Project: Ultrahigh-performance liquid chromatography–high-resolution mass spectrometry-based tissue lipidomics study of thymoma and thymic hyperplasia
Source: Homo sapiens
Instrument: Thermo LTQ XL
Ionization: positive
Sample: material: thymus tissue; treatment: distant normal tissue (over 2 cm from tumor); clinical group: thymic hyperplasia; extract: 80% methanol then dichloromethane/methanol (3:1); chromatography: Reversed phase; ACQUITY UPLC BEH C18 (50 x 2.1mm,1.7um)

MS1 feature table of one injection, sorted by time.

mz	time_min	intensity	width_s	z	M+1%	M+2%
314.341	0.76	1.9e4	5	-	-	-
708.486	0.76	1.8e4	5	-	-	-
320.255	0.76	1.7e4	5	-	-	-
328.357	0.76	1.7e4	4	-	-	-
752.512	0.76	1.7e4	5	-	-	-
986.658	0.76	1.4e4	4	-	-	-
524.358	0.76	1.4e4	5	-	-	-
315.300	0.76	1.4e4	6	-	-	-
546.370	0.76	1.3e4	7	2	75	-
562.392	0.76	1.2e4	4	-	-	-
572.434	0.76	1.1e4	5	-	-	-
633.172	0.76	9.8e3	12	-	-	-
361.341	0.76	8.9e3	6	-	-	-
911.423	0.76	8.5e3	5	-	-	-
752.148	0.76	7.7e3	4	-	-	-
286.274	0.76	7.4e3	4	-	-	-
372.310	0.76	6.2e3	4	-	-	-
660.487	0.76	5.6e3	4	-	-	-
344.315	0.76	4.9e3	5	-	-	-
576.409	0.78	7.1e4	5	1	21	-
898.607	0.78	5.0e4	5	1	37	-
518.322	0.78	4.7e4	5	1	25	-
620.434	0.78	4.7e4	5	1	26	-
664.460	0.78	3.2e4	4	-	-	-
115.122	0.78	2.3e4	8	-	-	-
942.631	0.78	1.9e4	5	1	78	-
502.344	0.78	1.8e4	9	2	62	-
301.141	0.78	1.8e4	4	-	-	-
198.692	0.78	1.5e4	14	-	-	-
616.131	0.78	1.4e4	5	-	-	-
546.281	0.78	1.4e4	4	-	-	-
376.320	0.78	1.2e4	4	-	-	-
369.346	0.78	1.2e4	5	-	-	-
116.106	0.78	1.1e4	8	-	-	-
638.328	0.78	1.0e4	5	-	-	-
358.367	0.78	8.4e3	7	-	-	-
332.331	0.78	7.7e3	4	-	-	-
416.266	0.78	7.5e3	4	-	-	-
295.227	0.78	6.9e3	4	-	-	-
312.253	0.78	4.3e3	5	-	-	-
